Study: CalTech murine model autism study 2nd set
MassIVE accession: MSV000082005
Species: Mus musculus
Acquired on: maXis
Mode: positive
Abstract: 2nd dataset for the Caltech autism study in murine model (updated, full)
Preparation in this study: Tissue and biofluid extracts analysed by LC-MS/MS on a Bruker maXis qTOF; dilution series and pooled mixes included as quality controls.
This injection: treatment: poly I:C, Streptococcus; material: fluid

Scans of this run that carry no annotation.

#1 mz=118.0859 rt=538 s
94.9434;4,
118.0859;100

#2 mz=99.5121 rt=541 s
88.0053;13,
97.0106;100,
98.0098;16

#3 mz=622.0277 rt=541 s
87.0443;9,
184.8886;6,
203.9843;6,
207.9921;8,
232.9244;6,
243.9417;11,
290.9307;6,
313.9121;6,
347.9690;6,
450.0382;7,
455.9791;6,
456.1532;8,
532.6356;7,
532.7823;6,
537.6817;6,
540.0035;15,
573.3527;7,
602.0853;7,
619.3653;16,
620.1476;9,
620.4603;8,
622.0291;100

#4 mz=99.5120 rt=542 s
79.0004;14,
80.9948;25,
88.0192;13,
88.9960;19,
97.0084;100,
98.0051;13

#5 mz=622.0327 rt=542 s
87.0424;38,
156.0260;6,
226.9272;6,
233.1738;10,
253.9449;6,
293.1850;8,
329.9551;6,
349.9756;8,
402.7591;10,
412.7204;7,
413.9820;14,
415.2343;8,
440.7094;10,
475.9739;6,
539.9958;10,
558.0229;10,
566.5941;7,
573.3286;6,
579.6915;6,
619.3662;23,
620.3647;6,
622.0275;100

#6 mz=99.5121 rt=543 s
79.0178;17,
83.9954;14,
88.0034;27,
92.9392;10,
97.0089;100

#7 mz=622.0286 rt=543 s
87.0442;35,
117.0909;9,
140.0741;12,
160.0864;11,
209.0789;9,
211.1473;10,
213.1128;10,
253.1816;11,
287.9447;9,
289.9482;18,
331.9483;8,
340.1413;11,
477.9172;8,
539.9805;10,
540.0181;9,
554.5952;10,
563.0044;10,
564.5880;11,
567.0837;9,
567.8235;14,
572.9114;13,
622.0324;100

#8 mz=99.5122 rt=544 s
74.9329;23,
78.9982;61,
88.0038;41,
97.0112;100

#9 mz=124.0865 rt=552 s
115.9632;17,
124.0860;100

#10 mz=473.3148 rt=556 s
171.0778;10,
189.0159;8,
229.1014;10,
249.0670;66,
284.8228;9,
304.8695;8,
305.1333;57,
306.1431;12,
352.7697;9,
358.7006;9,
361.1438;8,
361.1957;100,
362.1969;31,
402.2911;10,
415.4719;8,
417.2554;38,
418.2558;22,
419.2455;8,
425.7794;28,
427.6983;11,
471.3291;60,
473.3160;89

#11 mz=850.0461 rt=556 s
164.9552;8,
184.0746;7,
196.8430;6,
245.8306;6,
245.9391;9,
273.9586;7,
318.9913;9,
541.9656;6,
543.9573;17,
582.7192;8,
658.4909;7,
675.9774;19,
690.0887;9,
747.5209;6,
752.0834;9,
763.6870;8,
794.6102;8,
807.7913;9,
808.0046;100,
809.0214;23,
835.3226;12,
850.0563;34

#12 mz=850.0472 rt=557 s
175.9868;7,
216.9930;9,
228.9042;10,
272.9168;8,
312.2902;7,
365.0014;14,
398.9126;9,
426.7166;7,
443.9884;8,
469.9761;8,
471.9534;8,
521.5146;7,
655.9886;13,
675.9798;14,
695.9818;7,
767.5237;8,
801.5065;12,
808.0007;100,
808.9412;8,
808.9960;26,
831.0119;7,
850.0468;49

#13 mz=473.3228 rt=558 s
82.9411;11,
107.9497;13,
137.0988;10,
162.8929;11,
184.0743;14,
206.8725;12,
249.0663;65,
250.0714;19,
287.7809;13,
300.9242;10,
302.7964;12,
305.1289;32,
361.1941;100,
362.1960;19,
417.2549;69,
423.8235;16,
427.7661;16,
429.7267;17,
430.9718;13,
466.8105;14,
471.2680;14,
471.3299;51

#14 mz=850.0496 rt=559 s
87.0459;7,
201.9856;7,
233.8832;6,
248.9128;5,
275.9632;6,
299.9297;5,
329.9729;5,
359.9452;5,
432.6562;5,
523.9489;5,
563.9539;7,
656.9775;5,
675.9796;16,
676.9938;6,
735.7357;5,
752.4569;5,
791.0197;5,
793.5114;6,
808.0009;100,
808.1261;6,
809.0088;31,
850.0444;41

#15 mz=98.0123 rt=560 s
95.5120;100

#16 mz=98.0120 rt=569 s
79.0026;100,
86.5848;66

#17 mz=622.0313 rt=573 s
90.9763;4,
149.0260;6,
184.9669;5,
186.9525;6,
190.8975;5,
206.9507;5,
206.9812;5,
229.9562;5,
248.9867;8,
257.2406;6,
303.8230;6,
318.8683;6,
331.9572;6,
413.9779;7,
441.9344;5,
475.9881;5,
539.9937;6,
597.2992;5,
602.3299;5,
619.3721;16,
620.3456;10,
622.0303;100

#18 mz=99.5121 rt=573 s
79.0004;25,
88.0044;55,
97.0103;100,
98.0104;20

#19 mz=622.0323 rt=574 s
117.9676;9,
127.9869;6,
206.0301;7,
272.9202;6,
284.8141;13,
289.7998;7,
313.0982;7,
331.9884;7,
332.9274;7,
351.9597;7,
443.7729;6,
452.7319;6,
504.5432;9,
539.6308;6,
573.3392;6,
581.4156;7,
595.4016;7,
618.8939;6,
619.3595;10,
619.3967;14,
620.3936;7,
622.0304;100

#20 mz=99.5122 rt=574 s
88.0043;63,
92.9474;18,
97.0093;100,
97.1139;18,
97.9971;31

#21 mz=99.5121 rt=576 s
78.9969;32,
97.0081;98,
98.0058;100

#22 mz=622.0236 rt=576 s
87.0397;7,
137.1098;7,
214.0820;7,
227.9315;8,
250.9512;8,
412.9718;7,
485.3109;6,
515.3148;6,
540.0071;9,
564.6072;6,
564.6647;9,
573.3676;7,
574.2332;8,
576.5777;11,
584.7380;10,
587.3208;6,
618.4301;13,
618.9080;16,
619.3783;40,
619.4567;7,
620.3795;8,
622.0261;100

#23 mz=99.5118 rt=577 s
78.9991;18,
88.0042;100,
97.0083;81,
98.0053;41

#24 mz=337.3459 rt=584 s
140.0650;11,
158.8875;5,
171.0691;7,
213.0096;8,
224.8675;8,
233.9006;5,
238.8866;5,
249.2602;8,
257.9147;17,
296.2964;5,
308.8300;9,
313.8806;12,
319.3400;8,
327.9370;13,
337.3474;100

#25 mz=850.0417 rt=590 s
87.0411;6,
162.1398;7,
173.0775;6,
175.9903;10,
190.9036;14,
227.0282;6,
245.9434;6,
339.9314;7,
363.1037;10,
372.8315;6,
431.7003;6,
482.0034;6,
543.9283;6,
600.9565;8,
655.9655;7,
675.9779;10,
678.9337;6,
807.9999;100,
808.0680;13,
809.0006;15,
829.6334;8,
850.0408;49

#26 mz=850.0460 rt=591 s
80.9469;11,
146.9524;9,
233.1756;9,
251.1370;9,
328.9688;11,
337.9383;10,
411.9318;8,
431.9377;10,
439.4327;16,
449.9639;9,
476.0342;10,
488.5100;13,
496.7059;9,
532.3263;9,
543.9525;10,
561.9727;10,
564.9659;8,
586.6012;10,
675.9752;17,
807.9989;100,
808.9952;17,
850.0487;81

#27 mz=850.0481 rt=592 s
80.9451;6,
87.0453;9,
184.0713;7,
190.9041;6,
284.8199;6,
299.9314;6,
316.1433;7,
339.9557;7,
346.9774;9,
444.7461;9,
452.9204;8,
461.9866;7,
489.1306;6,
543.9600;7,
654.5604;6,
675.9820;9,
717.4957;7,
745.5063;9,
807.9935;100,
808.1900;6,
809.0069;14,
850.0448;48

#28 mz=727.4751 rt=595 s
87.0435;20,
117.0910;4,
157.1219;3,
184.0694;6,
190.9017;4,
229.1383;5,
312.9714;3,
314.1733;3,
328.0483;4,
473.2663;3,
530.3092;4,
601.5747;3,
619.5320;3,
630.3153;3,
661.3202;3,
681.9767;3,
704.4615;8,
704.9909;5,
724.9933;15,
725.1921;3,
725.4958;15,
727.4750;100

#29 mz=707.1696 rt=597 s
87.0441;6,
117.0895;4,
167.0527;5,
175.1281;3,
184.0699;7,
189.1298;4,
203.1319;3,
223.0653;3,
224.0611;3,
225.0494;3,
233.1771;3,
268.0017;3,
298.0930;3,
301.0554;3,
356.0656;3,
357.0666;4,
371.1010;3,
372.1057;4,
373.0997;5,
447.1273;5,
704.2166;3,
707.1705;100

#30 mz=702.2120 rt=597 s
87.0427;34,
184.0725;70,
209.0104;26,
223.0614;61,
224.0647;22,
225.0423;43,
285.0071;55,
297.0731;18,
299.0596;76,
300.0573;26,
355.0728;100,
356.0709;22,
357.0595;27,
360.0334;24,
371.1020;73,
372.1044;53,
373.0929;42,
429.0854;24,
445.1158;53,
446.1260;42,
698.9531;73,
699.4526;41

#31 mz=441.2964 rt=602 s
107.9701;32,
140.9589;41,
142.0007;54,
184.8907;100,
189.0139;40,
190.9002;37,
236.2440;30,
288.7868;35,
289.8594;35,
311.1170;59,
315.1693;46,
350.2062;51,
350.3062;40,
353.2380;43,
381.7100;30,
394.0716;49,
398.8219;38,
402.7807;35,
413.2113;32,
415.8178;33,
416.1745;32,
425.3049;35

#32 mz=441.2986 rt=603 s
86.0973;7,
90.9725;4,
136.9804;4,
140.9567;5,
157.0475;5,
233.9008;5,
242.0045;6,
284.8147;7,
315.1278;5,
333.8259;5,
347.8108;4,
359.8053;4,
372.7568;5,
375.8025;4,
381.7914;6,
387.8761;8,
408.3047;5,
421.3497;5,
422.7619;5,
438.4348;7,
439.0582;5,
441.2973;100

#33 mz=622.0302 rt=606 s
99.0787;5,
117.0868;4,
149.0242;6,
157.1225;6,
212.9194;11,
224.9405;4,
233.1740;5,
245.9313;8,
256.8843;5,
327.2946;5,
342.7710;6,
361.7013;5,
386.8427;5,
459.7056;5,
505.6721;4,
540.0052;6,
555.6589;6,
573.3552;6,
578.5039;5,
619.3723;16,
620.3621;8,
622.0299;100

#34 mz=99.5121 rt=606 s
88.0028;42,
97.0098;100,
98.0074;26

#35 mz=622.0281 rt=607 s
82.9448;9,
88.0516;8,
162.9064;18,
182.1254;11,
185.9482;9,
189.8749;9,
209.0747;9,
210.9210;9,
227.1587;11,
287.9390;9,
328.8982;8,
393.9720;11,
477.9986;12,
478.3216;8,
491.6510;12,
563.6879;13,
573.3611;17,
603.0775;10,
619.3210;17,
619.3703;31,
620.3745;21,
622.0286;100

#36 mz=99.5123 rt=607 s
74.9359;11,
78.9964;13,
87.0043;6,
88.0032;47,
92.9480;6,
97.0081;100,
97.0940;11

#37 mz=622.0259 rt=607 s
82.0250;12,
115.9662;12,
142.9420;20,
184.9912;11,
185.0763;12,
212.9157;14,
233.1702;14,
245.9127;11,
247.9364;23,
250.9242;18,
265.9373;17,
269.9380;14,
288.6814;13,
331.9625;12,
413.9848;14,
469.2013;13,
517.4397;12,
540.0042;30,
558.0154;21,
604.5281;12,
619.3711;63,
622.0247;100

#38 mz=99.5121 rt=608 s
88.0045;28,
89.0033;13,
94.9425;12,
97.0087;100

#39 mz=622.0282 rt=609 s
123.0984;7,
140.9604;10,
175.1388;9,
184.0781;18,
192.8752;6,
227.9909;7,
304.9246;9,
310.8773;6,
314.9510;9,
351.1105;6,
353.0089;6,
393.9547;9,
451.0394;8,
477.9874;7,
540.0174;12,
554.6251;8,
573.8264;7,
583.3923;8,
586.9439;7,
619.3620;26,
620.3725;10,
622.0279;100

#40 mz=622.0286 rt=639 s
87.0422;14,
90.9744;6,
151.1093;6,
182.9119;5,
188.0621;6,
190.8989;10,
279.8973;5,
296.7909;7,
300.8068;5,
310.3135;8,
373.0413;5,
373.9663;5,
427.7997;6,
537.3271;6,
548.7237;5,
555.6805;5,
573.3646;9,
575.3574;6,
619.3611;23,
620.3627;9,
620.4440;7,
622.0272;100

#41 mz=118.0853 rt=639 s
75.9494;3,
76.9333;2,
94.9441;3,
104.9364;2,
118.0856;100

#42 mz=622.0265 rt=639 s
82.9440;7,
184.8913;7,
185.8833;8,
212.9668;7,
227.9239;8,
228.9087;6,
234.1692;7,
283.9553;7,
284.8159;26,
331.9549;11,
349.9630;6,
384.8676;6,
413.9806;17,
534.6963;7,
540.0045;8,
558.0204;7,
618.4376;9,
618.8987;8,
619.3649;54,
619.4633;8,
620.3692;24,
622.0315;100

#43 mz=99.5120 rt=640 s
88.0040;26,
97.0070;100

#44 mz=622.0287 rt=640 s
80.9505;7,
99.0752;5,
146.9991;5,
184.0737;5,
190.9063;12,
201.0620;7,
208.9041;5,
232.9173;7,
258.8808;6,
267.9398;9,
290.9915;7,
295.8893;7,
354.9207;5,
413.9904;5,
451.1091;5,
519.0074;7,
540.0311;5,
573.3619;9,
574.5365;5,
619.3705;33,
620.3806;15,
622.0294;100

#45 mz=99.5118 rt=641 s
88.0033;28,
97.0093;100,
98.0108;37

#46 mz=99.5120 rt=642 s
74.9369;23,
88.0038;44,
97.0104;100,
98.0070;48

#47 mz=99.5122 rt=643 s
78.9990;18,
79.9965;9,
88.0038;39,
97.0089;100

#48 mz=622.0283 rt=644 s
83.0218;10,
87.0402;12,
157.1184;10,
190.8971;15,
191.9538;12,
242.8512;9,
247.9361;10,
248.9371;13,
269.9402;13,
287.9582;9,
331.9881;9,
424.9863;9,
480.1065;10,
500.8793;10,
558.0137;11,
562.7065;11,
573.3624;22,
619.3694;67,
619.4271;15,
620.3840;29,
620.4305;13,
622.0318;100

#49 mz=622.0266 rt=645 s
131.0884;5,
163.0075;8,
168.0822;10,
203.1283;6,
212.9204;5,
235.1596;5,
288.8616;7,
302.8271;7,
309.3295;5,
343.0036;8,
372.7176;7,
372.8967;7,
413.9718;7,
415.2352;5,
532.7051;7,
538.6514;5,
604.4617;5,
618.4407;7,
619.1747;6,
619.3629;50,
620.3611;12,
622.0312;100

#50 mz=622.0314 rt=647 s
140.0717;9,
140.9564;15,
182.9682;9,
184.8887;15,
190.9005;16,
233.1788;8,
243.9370;11,
264.8901;8,
266.8398;9,
284.8184;12,
316.8323;8,
343.1826;8,
349.9791;8,
391.8007;8,
413.9688;9,
424.7300;11,
494.2136;8,
539.9170;8,
561.3358;7,
619.3590;41,
620.3816;12,
622.0270;100

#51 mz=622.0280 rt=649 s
85.0930;10,
184.8926;12,
185.8871;11,
190.8941;13,
207.0351;12,
245.1200;11,
276.1703;11,
331.9541;15,
351.9567;10,
390.2392;11,
411.9521;14,
452.7343;11,
455.9701;10,
477.9984;10,
507.0097;11,
540.0124;24,
607.4158;12,
619.3625;79,
620.0880;11,
620.3589;26,
620.4081;22,
622.0290;100

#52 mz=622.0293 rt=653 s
117.0883;7,
203.9513;6,
204.9769;8,
207.9447;7,
212.9190;8,
225.9383;9,
233.1087;6,
245.9304;12,
247.9304;7,
253.1754;6,
284.8098;22,
291.9439;6,
309.9465;6,
324.7204;10,
413.9850;11,
449.9674;10,
554.7180;6,
573.2239;6,
618.9164;8,
619.3646;31,
620.3647;16,
622.0309;100

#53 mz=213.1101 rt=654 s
130.0870;21,
131.0840;7,
133.9135;8,
141.9553;3,
157.0713;10,
192.9692;8,
196.1329;5,
213.1112;100

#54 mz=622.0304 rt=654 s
91.9845;5,
184.8918;6,
185.8879;5,
204.1569;5,
210.9165;5,
211.0647;8,
268.8217;5,
290.8260;8,
292.0996;5,
313.0094;6,
331.9519;5,
357.1857;5,
393.9665;12,
451.2495;7,
540.0045;10,
540.4515;5,
580.9573;5,
619.3009;10,
619.3725;52,
619.4289;6,
620.3683;13,
622.0333;100

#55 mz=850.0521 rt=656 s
90.9769;5,
115.0766;6,
175.9839;7,
180.8703;6,
225.0650;7,
231.9579;6,
233.1755;6,
290.0089;6,
384.7865;6,
411.0642;5,
419.9831;6,
431.9365;6,
563.9556;10,
613.5826;6,
675.9957;13,
693.9938;6,
807.8982;11,
808.0007;100,
809.0049;12,
830.2292;6,
846.5821;5,
850.0494;59

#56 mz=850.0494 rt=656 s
87.0421;9,
140.0622;7,
145.0859;7,
184.0667;8,
232.1960;8,
262.1732;7,
282.8221;6,
302.2022;8,
306.9954;10,
319.9272;10,
422.7130;6,
488.4226;10,
675.9874;9,
801.9928;8,
806.6437;7,
807.5238;7,
807.8845;9,
808.0043;100,
809.0109;21,
815.0535;8,
847.5858;10,
850.0524;34

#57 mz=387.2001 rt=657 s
115.9685;12,
117.9801;10,
176.0691;10,
185.0759;12,
190.8916;14,
206.8729;12,
208.9169;12,
240.9115;14,
278.9690;11,
299.1385;7,
317.8311;8,
340.3416;9,
344.0122;12,
346.8324;8,
362.7966;9,
363.7952;12,
379.7603;12,
385.1886;23,
385.2481;21,
387.1973;100

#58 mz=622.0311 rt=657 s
107.9661;10,
233.9748;8,
247.9324;9,
261.9533;8,
285.9604;8,
292.0139;8,
393.9730;19,
451.2654;8,
523.1147;9,
528.3675;9,
531.6855;10,
562.5693;10,
564.4909;8,
567.0539;8,
573.3085;8,
592.7684;9,
617.3748;8,
618.3753;12,
618.4190;9,
619.3709;71,
620.3680;40,
622.0269;100

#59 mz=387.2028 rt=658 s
80.9476;12,
178.8742;12,
198.9473;12,
208.9152;17,
220.8624;29,
222.0431;18,
254.9654;13,
303.8800;21,
312.8274;18,
324.8150;15,
327.9099;18,
330.8127;15,
334.9357;16,
339.3445;36,
341.1959;14,
342.7728;14,
358.8802;16,
361.8174;12,
371.2272;16,
380.8130;14,
385.2517;100,
385.2868;39

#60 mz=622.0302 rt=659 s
80.9477;6,
162.9026;6,
184.8970;6,
188.9104;9,
208.9209;6,
225.9141;6,
235.9317;6,
247.9331;7,
248.9145;7,
282.1197;6,
284.8147;6,
303.8317;6,
333.9255;6,
353.1866;6,
400.7308;6,
540.0087;10,
573.3681;10,
619.2847;7,
619.3667;59,
619.4092;14,
620.3663;19,
622.0268;100
